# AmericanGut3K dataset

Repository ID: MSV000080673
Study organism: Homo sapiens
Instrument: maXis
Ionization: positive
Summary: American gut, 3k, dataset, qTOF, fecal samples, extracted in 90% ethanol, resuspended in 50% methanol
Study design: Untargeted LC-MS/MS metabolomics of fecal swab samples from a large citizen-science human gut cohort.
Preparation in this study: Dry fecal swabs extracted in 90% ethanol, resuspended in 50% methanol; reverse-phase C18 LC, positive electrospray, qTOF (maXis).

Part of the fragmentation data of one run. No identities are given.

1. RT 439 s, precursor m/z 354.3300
m/z: 331.3000 | I: 1.00 / m/z: 313.2962 | I: 0.25 / m/z: 75.0256 | I: 0.24 / m/z: 147.0822 | I: 0.15 / m/z: 332.2985 | I: 0.13 / m/z: 131.0954 | I: 0.11 / m/z: 295.3044 | I: 0.11 / m/z: 83.0847 | I: 0.08 / m/z: 302.2544 | I: 0.08 / m/z: 338.3107 | I: 0.08 / m/z: 257.2285 | I: 0.07 / m/z: 314.2941 | I: 0.07 / m/z: 330.4089 | I: 0.07 / m/z: 119.0546 | I: 0.07

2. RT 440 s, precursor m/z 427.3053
m/z: 427.3045 | I: 1.00 / m/z: 251.2487 | I: 0.07 / m/z: 131.0825 | I: 0.06 / m/z: 207.1760 | I: 0.06 / m/z: 302.8244 | I: 0.06 / m/z: 331.3496 | I: 0.05 / m/z: 117.0881 | I: 0.05 / m/z: 285.2326 | I: 0.05 / m/z: 301.1391 | I: 0.05 / m/z: 410.9708 | I: 0.04 / m/z: 425.3083 | I: 0.04 / m/z: 384.7582 | I: 0.04 / m/z: 184.8869 | I: 0.04 / m/z: 311.2912 | I: 0.04

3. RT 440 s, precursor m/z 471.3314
m/z: 471.3284 | I: 1.00 / m/z: 217.9527 | I: 0.13 / m/z: 171.0156 | I: 0.12 / m/z: 469.3086 | I: 0.09 / m/z: 315.0093 | I: 0.07 / m/z: 445.2093 | I: 0.06 / m/z: 236.9676 | I: 0.05 / m/z: 425.3236 | I: 0.05 / m/z: 442.1135 | I: 0.05 / m/z: 468.3338 | I: 0.05 / m/z: 105.0668 | I: 0.05 / m/z: 276.0548 | I: 0.05 / m/z: 351.1102 | I: 0.05 / m/z: 353.2585 | I: 0.05

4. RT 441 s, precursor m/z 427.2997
m/z: 427.3030 | I: 1.00 / m/z: 385.2454 | I: 0.09 / m/z: 153.0551 | I: 0.06 / m/z: 122.0661 | I: 0.06 / m/z: 301.1356 | I: 0.06 / m/z: 367.2500 | I: 0.05 / m/z: 243.2822 | I: 0.04 / m/z: 279.1558 | I: 0.04 / m/z: 311.2863 | I: 0.04 / m/z: 383.3358 | I: 0.04 / m/z: 425.3530 | I: 0.04

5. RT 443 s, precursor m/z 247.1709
m/z: 124.0873 | I: 1.00 / m/z: 125.0887 | I: 0.13 / m/z: 206.1384 | I: 0.08 / m/z: 148.0844 | I: 0.05 / m/z: 165.1094 | I: 0.05 / m/z: 203.1414 | I: 0.04 / m/z: 83.0583 | I: 0.04 / m/z: 107.9680 | I: 0.03 / m/z: 135.0857 | I: 0.02 / m/z: 97.0279 | I: 0.02 / m/z: 229.1628 | I: 0.02

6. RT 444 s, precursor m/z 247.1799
m/z: 124.0866 | I: 1.00 / m/z: 125.0895 | I: 0.17 / m/z: 165.1161 | I: 0.15 / m/z: 148.0876 | I: 0.14 / m/z: 149.0981 | I: 0.11 / m/z: 194.1374 | I: 0.10 / m/z: 83.0580 | I: 0.09 / m/z: 230.1531 | I: 0.08 / m/z: 162.9121 | I: 0.07 / m/z: 221.1357 | I: 0.07 / m/z: 206.1401 | I: 0.07 / m/z: 107.0595 | I: 0.05 / m/z: 189.1179 | I: 0.05 / m/z: 207.1425 | I: 0.05

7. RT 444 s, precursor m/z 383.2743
m/z: 383.2748 | I: 1.00 / m/z: 381.3311 | I: 0.12 / m/z: 319.2034 | I: 0.08 / m/z: 338.3334 | I: 0.07 / m/z: 363.2823 | I: 0.06 / m/z: 381.1855 | I: 0.06 / m/z: 142.9899 | I: 0.05 / m/z: 290.1812 | I: 0.05 / m/z: 173.1351 | I: 0.05 / m/z: 359.9908 | I: 0.05 / m/z: 263.2305 | I: 0.04 / m/z: 207.1116 | I: 0.04 / m/z: 241.2631 | I: 0.03

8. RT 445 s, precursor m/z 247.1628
m/z: 124.0862 | I: 1.00 / m/z: 125.0911 | I: 0.13 / m/z: 148.0872 | I: 0.10 / m/z: 124.0650 | I: 0.09 / m/z: 165.1152 | I: 0.09 / m/z: 203.1403 | I: 0.08 / m/z: 99.0826 | I: 0.06 / m/z: 230.1414 | I: 0.06 / m/z: 198.1358 | I: 0.06 / m/z: 166.1168 | I: 0.06 / m/z: 83.0593 | I: 0.05 / m/z: 106.0888 | I: 0.04

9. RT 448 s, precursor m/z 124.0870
m/z: 124.0856 | I: 1.00 / m/z: 123.0920 | I: 0.12 / m/z: 124.0379 | I: 0.05

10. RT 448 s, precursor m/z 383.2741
m/z: 383.2797 | I: 1.00 / m/z: 171.0805 | I: 0.08 / m/z: 365.2990 | I: 0.08 / m/z: 217.0720 | I: 0.06 / m/z: 344.8346 | I: 0.06 / m/z: 321.1587 | I: 0.06 / m/z: 191.0686 | I: 0.05

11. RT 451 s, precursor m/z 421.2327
m/z: 421.2357 | I: 1.00 / m/z: 321.1489 | I: 0.12 / m/z: 377.3224 | I: 0.07 / m/z: 221.0575 | I: 0.07 / m/z: 282.8300 | I: 0.05 / m/z: 223.1167 | I: 0.05 / m/z: 203.0428 | I: 0.04 / m/z: 271.2565 | I: 0.04 / m/z: 182.0809 | I: 0.03 / m/z: 146.9802 | I: 0.03 / m/z: 261.9413 | I: 0.02 / m/z: 309.3228 | I: 0.02

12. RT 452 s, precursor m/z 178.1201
m/z: 178.1240 | I: 1.00 / m/z: 119.0457 | I: 0.13 / m/z: 127.1219 | I: 0.08 / m/z: 137.9628 | I: 0.05

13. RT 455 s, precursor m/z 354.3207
m/z: 331.3019 | I: 1.00 / m/z: 354.3221 | I: 0.68 / m/z: 313.2901 | I: 0.23 / m/z: 113.0769 | I: 0.21 / m/z: 117.0740 | I: 0.20 / m/z: 332.3008 | I: 0.19 / m/z: 75.0265 | I: 0.11 / m/z: 147.0793 | I: 0.10 / m/z: 95.0152 | I: 0.08 / m/z: 213.0915 | I: 0.08 / m/z: 349.3113 | I: 0.08 / m/z: 314.3005 | I: 0.07 / m/z: 89.0426 | I: 0.07 / m/z: 223.1948 | I: 0.07

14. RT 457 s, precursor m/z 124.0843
m/z: 124.0866 | I: 1.00 / m/z: 119.9547 | I: 0.05 / m/z: 82.0629 | I: 0.04

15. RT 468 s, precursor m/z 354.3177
m/z: 331.2997 | I: 1.00 / m/z: 313.2896 | I: 0.20 / m/z: 332.3044 | I: 0.17 / m/z: 121.0682 | I: 0.11 / m/z: 95.0155 | I: 0.08 / m/z: 349.3272 | I: 0.07 / m/z: 147.0879 | I: 0.06 / m/z: 331.2605 | I: 0.06 / m/z: 349.2173 | I: 0.05 / m/z: 93.0384 | I: 0.05 / m/z: 139.0837 | I: 0.05 / m/z: 141.1689 | I: 0.05 / m/z: 161.0935 | I: 0.05 / m/z: 97.0047 | I: 0.05

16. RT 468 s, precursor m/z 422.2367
m/z: 422.2399 | I: 1.00 / m/z: 321.1495 | I: 0.36 / m/z: 387.2019 | I: 0.23 / m/z: 133.0854 | I: 0.14 / m/z: 243.2348 | I: 0.11 / m/z: 146.9808 | I: 0.11 / m/z: 236.1293 | I: 0.11 / m/z: 147.9911 | I: 0.10 / m/z: 152.1003 | I: 0.10 / m/z: 221.0553 | I: 0.10 / m/z: 239.0610 | I: 0.10 / m/z: 343.1336 | I: 0.09 / m/z: 420.2654 | I: 0.09 / m/z: 203.0451 | I: 0.09

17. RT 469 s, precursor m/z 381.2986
m/z: 381.2997 | I: 1.00 / m/z: 338.3463 | I: 0.27 / m/z: 321.3220 | I: 0.15 / m/z: 346.1513 | I: 0.11 / m/z: 153.0547 | I: 0.10 / m/z: 140.0658 | I: 0.09 / m/z: 198.2239 | I: 0.08 / m/z: 245.1946 | I: 0.08 / m/z: 379.1651 | I: 0.08 / m/z: 366.3830 | I: 0.08 / m/z: 229.2177 | I: 0.07 / m/z: 184.2146 | I: 0.06 / m/z: 191.1823 | I: 0.06 / m/z: 351.9874 | I: 0.06

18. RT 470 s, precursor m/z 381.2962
m/z: 381.2969 | I: 1.00 / m/z: 338.3436 | I: 0.25 / m/z: 165.0540 | I: 0.10 / m/z: 351.7951 | I: 0.10 / m/z: 231.9081 | I: 0.08 / m/z: 323.0999 | I: 0.08 / m/z: 321.3244 | I: 0.08 / m/z: 100.1207 | I: 0.07 / m/z: 362.2911 | I: 0.07 / m/z: 379.1867 | I: 0.07 / m/z: 163.1537 | I: 0.07 / m/z: 193.1021 | I: 0.06 / m/z: 379.1261 | I: 0.06 / m/z: 130.1591 | I: 0.05

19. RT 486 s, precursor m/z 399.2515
m/z: 399.2543 | I: 1.00 / m/z: 299.1586 | I: 0.95 / m/z: 199.0735 | I: 0.45 / m/z: 83.0867 | I: 0.21 / m/z: 101.0950 | I: 0.18 / m/z: 243.1024 | I: 0.15 / m/z: 300.1662 | I: 0.14 / m/z: 225.0904 | I: 0.09 / m/z: 190.9048 | I: 0.07 / m/z: 201.2079 | I: 0.07 / m/z: 299.0172 | I: 0.07 / m/z: 124.9963 | I: 0.06 / m/z: 161.0744 | I: 0.06 / m/z: 145.1187 | I: 0.06

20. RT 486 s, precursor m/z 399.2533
m/z: 399.2547 | I: 1.00 / m/z: 199.0720 | I: 0.99 / m/z: 299.1642 | I: 0.89 / m/z: 243.0906 | I: 0.15 / m/z: 300.1595 | I: 0.12 / m/z: 101.0907 | I: 0.12 / m/z: 201.0738 | I: 0.11 / m/z: 340.1561 | I: 0.10 / m/z: 83.0873 | I: 0.09 / m/z: 225.0848 | I: 0.09 / m/z: 383.1894 | I: 0.09 / m/z: 361.3061 | I: 0.07 / m/z: 397.2517 | I: 0.07 / m/z: 110.9587 | I: 0.07

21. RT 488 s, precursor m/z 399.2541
m/z: 299.1620 | I: 1.00 / m/z: 399.2525 | I: 0.83 / m/z: 199.0711 | I: 0.72 / m/z: 101.0957 | I: 0.26 / m/z: 243.0976 | I: 0.15 / m/z: 246.8200 | I: 0.12 / m/z: 299.0238 | I: 0.12 / m/z: 83.0871 | I: 0.10 / m/z: 84.0880 | I: 0.10 / m/z: 297.1439 | I: 0.09 / m/z: 397.2177 | I: 0.09 / m/z: 362.3482 | I: 0.08 / m/z: 200.0731 | I: 0.08 / m/z: 262.0260 | I: 0.07

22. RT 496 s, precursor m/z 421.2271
m/z: 321.1412 | I: 1.00 / m/z: 146.9799 | I: 0.40 / m/z: 239.1505 | I: 0.25 / m/z: 322.1504 | I: 0.24 / m/z: 221.0512 | I: 0.24 / m/z: 203.0366 | I: 0.22 / m/z: 87.0459 | I: 0.18 / m/z: 361.3011 | I: 0.17 / m/z: 419.0790 | I: 0.17 / m/z: 108.0438 | I: 0.14 / m/z: 317.0182 | I: 0.13 / m/z: 419.2875 | I: 0.13 / m/z: 375.2999 | I: 0.12 / m/z: 195.1182 | I: 0.11

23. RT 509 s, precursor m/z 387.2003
m/z: 387.1995 | I: 1.00 / m/z: 385.2635 | I: 0.30 / m/z: 385.3494 | I: 0.15 / m/z: 385.1805 | I: 0.11 / m/z: 339.3503 | I: 0.09 / m/z: 143.0683 | I: 0.09 / m/z: 100.0735 | I: 0.08 / m/z: 109.0610 | I: 0.07 / m/z: 109.1455 | I: 0.07 / m/z: 231.1720 | I: 0.07 / m/z: 329.9242 | I: 0.07 / m/z: 82.0656 | I: 0.07 / m/z: 368.0777 | I: 0.07 / m/z: 223.0629 | I: 0.06

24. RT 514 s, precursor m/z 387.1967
m/z: 387.1953 | I: 1.00 / m/z: 385.2614 | I: 0.31 / m/z: 341.1946 | I: 0.14 / m/z: 223.0623 | I: 0.13 / m/z: 385.2934 | I: 0.12 / m/z: 125.0594 | I: 0.10 / m/z: 129.9599 | I: 0.10 / m/z: 339.3328 | I: 0.10 / m/z: 163.0182 | I: 0.09 / m/z: 149.0398 | I: 0.07 / m/z: 168.0712 | I: 0.07 / m/z: 115.9409 | I: 0.07 / m/z: 353.2187 | I: 0.06 / m/z: 233.1895 | I: 0.06

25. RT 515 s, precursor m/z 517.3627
m/z: 515.3578 | I: 1.00 / m/z: 514.4057 | I: 0.16 / m/z: 117.0958 | I: 0.14 / m/z: 208.1180 | I: 0.13 / m/z: 390.7499 | I: 0.13 / m/z: 517.3651 | I: 0.13 / m/z: 108.0876 | I: 0.12 / m/z: 118.0747 | I: 0.12 / m/z: 266.9038 | I: 0.11 / m/z: 341.3462 | I: 0.09 / m/z: 460.8714 | I: 0.08 / m/z: 476.3148 | I: 0.08 / m/z: 515.4355 | I: 0.08 / m/z: 489.1138 | I: 0.08

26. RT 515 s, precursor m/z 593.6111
m/z: 310.3115 | I: 1.00 / m/z: 593.6129 | I: 0.35 / m/z: 311.3103 | I: 0.25 / m/z: 117.0903 | I: 0.18 / m/z: 309.3241 | I: 0.17 / m/z: 115.0789 | I: 0.12 / m/z: 175.1283 | I: 0.10 / m/z: 328.3410 | I: 0.09 / m/z: 327.3350 | I: 0.09 / m/z: 327.3129 | I: 0.08 / m/z: 312.3199 | I: 0.08 / m/z: 591.3775 | I: 0.07 / m/z: 535.2744 | I: 0.07 / m/z: 125.0917 | I: 0.06

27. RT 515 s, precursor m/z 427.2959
m/z: 319.2937 | I: 1.00 / m/z: 425.3560 | I: 0.95 / m/z: 384.7354 | I: 0.79 / m/z: 300.8062 | I: 0.56 / m/z: 133.0872 | I: 0.52 / m/z: 282.2585 | I: 0.51 / m/z: 156.1072 | I: 0.49 / m/z: 149.0161 | I: 0.48 / m/z: 284.8207 | I: 0.41 / m/z: 351.0498 | I: 0.38 / m/z: 336.3238 | I: 0.35 / m/z: 385.7430 | I: 0.33 / m/z: 311.9457 | I: 0.30 / m/z: 381.3348 | I: 0.30

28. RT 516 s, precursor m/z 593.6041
m/z: 310.3104 | I: 1.00 / m/z: 593.5985 | I: 0.89 / m/z: 327.3358 | I: 0.25 / m/z: 311.3175 | I: 0.19 / m/z: 117.0869 | I: 0.13 / m/z: 309.3372 | I: 0.12 / m/z: 157.1277 | I: 0.11 / m/z: 338.3306 | I: 0.09 / m/z: 591.3622 | I: 0.08 / m/z: 99.0788 | I: 0.07 / m/z: 152.1205 | I: 0.07 / m/z: 87.0783 | I: 0.06 / m/z: 466.8197 | I: 0.06 / m/z: 215.1635 | I: 0.06

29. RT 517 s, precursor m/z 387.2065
m/z: 385.2472 | I: 1.00 / m/z: 162.0767 | I: 0.39 / m/z: 98.9895 | I: 0.36 / m/z: 338.7961 | I: 0.36 / m/z: 325.1208 | I: 0.35 / m/z: 313.0727 | I: 0.33 / m/z: 95.0869 | I: 0.27 / m/z: 223.0289 | I: 0.26 / m/z: 188.0845 | I: 0.24 / m/z: 295.1806 | I: 0.23 / m/z: 237.1281 | I: 0.21

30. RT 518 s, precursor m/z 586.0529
m/z: 586.0476 | I: 1.00 / m/z: 558.0147 | I: 0.62 / m/z: 311.9521 | I: 0.16 / m/z: 95.0858 | I: 0.12 / m/z: 393.9670 | I: 0.11 / m/z: 204.9801 | I: 0.10 / m/z: 285.8197 | I: 0.10 / m/z: 455.9892 | I: 0.10 / m/z: 582.3638 | I: 0.09 / m/z: 471.3357 | I: 0.08 / m/z: 136.0317 | I: 0.08 / m/z: 198.1201 | I: 0.08 / m/z: 314.9318 | I: 0.08 / m/z: 490.3842 | I: 0.08
